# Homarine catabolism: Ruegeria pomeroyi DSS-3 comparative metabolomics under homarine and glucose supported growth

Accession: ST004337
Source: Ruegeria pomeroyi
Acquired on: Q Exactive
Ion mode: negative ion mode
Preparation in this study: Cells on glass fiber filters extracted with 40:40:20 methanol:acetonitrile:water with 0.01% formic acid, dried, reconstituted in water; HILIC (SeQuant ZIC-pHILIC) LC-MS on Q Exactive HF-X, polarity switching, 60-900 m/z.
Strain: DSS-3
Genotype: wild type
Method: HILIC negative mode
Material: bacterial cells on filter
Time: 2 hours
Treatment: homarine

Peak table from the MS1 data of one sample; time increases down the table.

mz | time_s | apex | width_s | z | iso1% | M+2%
199.062 | 1283 | 3.8e4 | 14 | - | - | -
173.957 | 1283 | 3.6e4 | 23 | - | - | -
112.003 | 1283 | 3.5e4 | 17 | - | - | -
237.124 | 1284 | 4.9e4 | 58 | - | - | -
218.068 | 1284 | 3.8e4 | 20 | - | - | -
156.939 | 1285 | 3.5e4 | 13 | - | - | -
256.891 | 1285 | 3.1e4 | 13 | - | - | -
61.008 | 1286 | 5.7e4 | 23 | - | - | -
225.089 | 1286 | 5.4e4 | 36 | - | - | -
194.905 | 1286 | 3.7e4 | 11 | - | - | -
156.907 | 1287 | 1.9e5 | 57 | - | - | -
82.960 | 1287 | 3.2e4 | 5 | - | - | -
226.817 | 1288 | 4.1e4 | 23 | - | - | -
61.017 | 1289 | 8.0e4 | 13 | - | - | -
204.089 | 1289 | 6.1e4 | 11 | - | - | -
132.019 | 1289 | 5.1e4 | 8 | - | - | -
196.062 | 1289 | 4.9e4 | 8 | - | - | -
149.054 | 1289 | 4.6e4 | 18 | - | - | -
71.013 | 1289 | 4.6e4 | 23 | - | - | -
117.045 | 1289 | 4.6e4 | 20 | - | - | -
158.035 | 1289 | 3.5e4 | 9 | - | - | -
272.924 | 1289 | 3.2e4 | 24 | - | - | -
158.908 | 1289 | 6.2e4 | 48 | - | - | -
137.054 | 1289 | 4.0e4 | 14 | - | - | -
176.082 | 1289 | 3.9e4 | 22 | - | - | -
190.974 | 1289 | 3.5e4 | 12 | - | - | -
122.071 | 1289 | 3.2e4 | 17 | - | - | -
214.080 | 1290 | 9.6e4 | 17 | - | - | -
157.908 | 1291 | 4.4e4 | 44 | - | - | -
168.077 | 1292 | 4.9e4 | 24 | - | - | -
99.055 | 1292 | 3.2e4 | 11 | - | - | -
157.011 | 1294 | 5.0e4 | 43 | - | - | -
93.000 | 1294 | 3.1e4 | 18 | - | - | -
61.017 | 1295 | 6.7e4 | 14 | - | - | -
61.027 | 1295 | 5.1e4 | 20 | - | - | -
328.925 | 1295 | 3.7e4 | 15 | - | - | -
212.017 | 1295 | 3.3e4 | 12 | - | - | -
123.901 | 1296 | 3.3e4 | 16 | - | - | -
73.016 | 1297 | 3.5e4 | 20 | - | - | -
110.035 | 1298 | 2.9e5 | 38 | - | - | -
90.009 | 1298 | 2.0e5 | 7 | - | - | -
166.061 | 1298 | 1.6e5 | 16 | - | - | -
178.061 | 1298 | 9.8e4 | 7 | - | - | -
94.003 | 1298 | 9.4e4 | 5 | - | - | -
61.036 | 1298 | 7.1e4 | 5 | - | - | -
171.138 | 1298 | 6.6e4 | 124 | - | - | -
146.054 | 1298 | 6.1e4 | 17 | - | - | -
177.041 | 1298 | 5.9e4 | 24 | - | - | -
141.066 | 1298 | 5.1e4 | 17 | - | - | -
167.057 | 1298 | 4.8e4 | 7 | - | - | -
169.051 | 1298 | 4.1e4 | 10 | - | - | -
147.055 | 1298 | 4.0e4 | 9 | - | - | -
153.030 | 1298 | 4.0e4 | 9 | - | - | -
243.100 | 1298 | 3.9e4 | 21 | - | - | -
164.057 | 1298 | 3.9e4 | 10 | - | - | -
79.029 | 1298 | 3.8e4 | 6 | - | - | -
199.062 | 1298 | 3.5e4 | 5 | - | - | -
98.966 | 1298 | 3.3e4 | 7 | - | - | -
117.045 | 1298 | 3.2e4 | 16 | - | - | -
220.084 | 1298 | 3.2e4 | 12 | - | - | -
66.009 | 1299 | 2.9e5 | 6 | - | - | -
98.024 | 1299 | 2.9e5 | 95 | - | - | -
123.055 | 1299 | 2.9e5 | 73 | - | - | -
125.035 | 1299 | 2.6e5 | 44 | - | - | -
138.066 | 1299 | 2.2e5 | 46 | - | - | -
179.057 | 1299 | 9.5e4 | 4 | - | - | -
123.030 | 1299 | 6.6e4 | 6 | - | - | -
141.030 | 1299 | 6.0e4 | 15 | - | - | -
147.030 | 1299 | 5.8e4 | 10 | - | - | -
155.045 | 1299 | 5.6e4 | 42 | - | - | -
182.056 | 1299 | 5.2e4 | 25 | - | - | -
143.035 | 1299 | 4.5e4 | 15 | - | - | -
176.057 | 1299 | 3.7e4 | 11 | - | - | -
232.084 | 1299 | 3.7e4 | 15 | - | - | -
168.041 | 1300 | 5.9e4 | 24 | - | - | -
159.030 | 1300 | 5.4e4 | 11 | - | - | -
200.094 | 1300 | 5.2e4 | 48 | - | - | -
200.057 | 1300 | 5.0e4 | 26 | - | - | -
97.003 | 1300 | 4.5e4 | 28 | - | - | -
85.003 | 1300 | 3.8e4 | 9 | - | - | -
190.062 | 1300 | 3.4e4 | 14 | - | - | -
214.081 | 1301 | 9.0e4 | 34 | - | - | -
61.004 | 1301 | 4.0e4 | 5 | - | - | -
125.071 | 1301 | 3.7e4 | 7 | - | - | -
206.952 | 1303 | 7.1e4 | 12 | - | - | -
61.009 | 1303 | 4.2e4 | 8 | - | - | -
213.088 | 1303 | 3.4e4 | 10 | - | - | -
164.065 | 1304 | 4.3e4 | 13 | - | - | -
76.003 | 1305 | 6.4e4 | 17 | - | - | -
147.019 | 1305 | 3.6e4 | 9 | - | - | -
108.044 | 1305 | 3.6e4 | 9 | - | - | -
115.006 | 1305 | 3.2e4 | 15 | - | - | -
246.100 | 1305 | 3.1e4 | 5 | - | - | -
226.073 | 1306 | 3.3e4 | 5 | - | - | -
148.062 | 1306 | 3.1e4 | 12 | - | - | -
153.030 | 1307 | 3.7e4 | 10 | - | - | -
95.060 | 1307 | 3.6e4 | 10 | - | - | -
230.105 | 1307 | 3.6e4 | 6 | - | - | -
139.014 | 1307 | 3.5e4 | 7 | - | - | -
147.055 | 1307 | 3.4e4 | 8 | - | - | -
